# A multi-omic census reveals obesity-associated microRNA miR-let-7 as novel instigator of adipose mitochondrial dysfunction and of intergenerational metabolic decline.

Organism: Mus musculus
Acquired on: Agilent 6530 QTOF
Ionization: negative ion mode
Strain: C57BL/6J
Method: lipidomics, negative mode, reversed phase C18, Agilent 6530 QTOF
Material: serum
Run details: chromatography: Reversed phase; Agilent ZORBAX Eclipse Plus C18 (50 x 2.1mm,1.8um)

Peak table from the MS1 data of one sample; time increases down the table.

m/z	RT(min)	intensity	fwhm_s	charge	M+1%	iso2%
745.548	5.98	1.5e3	8	-	-	-
906.549	5.99	2.7e3	6	1	54	-
309.182	5.99	1.4e3	5	-	-	-
195.088	5.99	1.2e3	5	-	-	-
775.565	5.99	1.2e3	8	-	-	-
740.606	5.99	1.1e3	6	-	-	-
976.622	6.00	2.3e3	12	1	57	-
778.617	6.00	2.1e3	9	-	-	-
579.394	6.00	1.9e3	11	-	-	-
988.550	6.00	1.7e3	7	1	59	-
622.540	6.00	1.3e3	8	1	53	-
467.408	6.00	1.3e3	24	-	-	-
746.528	6.00	1.7e3	5	-	-	-
984.609	6.00	1.3e3	5	-	-	-
369.301	6.01	2.8e3	8	1	30	-
628.551	6.01	1.1e3	7	-	-	-
902.599	6.02	3.2e3	9	1	53	27
637.469	6.03	2.1e3	7	-	-	-
874.576	6.03	1.6e3	8	-	-	-
381.298	6.03	1.5e3	7	-	-	-
978.619	6.03	1.1e3	7	-	-	-
652.520	6.03	1.1e3	7	-	-	-
770.605	6.04	2.8e3	6	-	-	-
373.200	6.04	1.2e3	6	-	-	-
383.178	6.05	1.1e3	5	-	-	-
760.528	6.05	2.7e3	14	-	-	-
225.006	6.05	2.1e3	4	-	-	-
369.360	6.05	1.5e3	7	-	-	-
767.839	6.05	1.5e3	5	-	-	-
878.567	6.05	1.4e3	5	-	-	-
422.135	6.05	1.4e3	5	-	-	-
450.365	6.05	1.3e3	17	-	-	-
1006.535	6.05	1.3e3	4	1	63	-
212.103	6.05	1.2e3	3	-	-	-
157.085	6.05	1.1e3	46	-	-	-
582.543	6.06	1.7e3	8	1	39	-
1012.554	6.07	2.9e3	7	1	57	-
830.538	6.07	1.7e3	5	1	54	-
1028.605	6.07	1.6e3	6	-	-	-
771.612	6.07	1.2e3	6	-	-	-
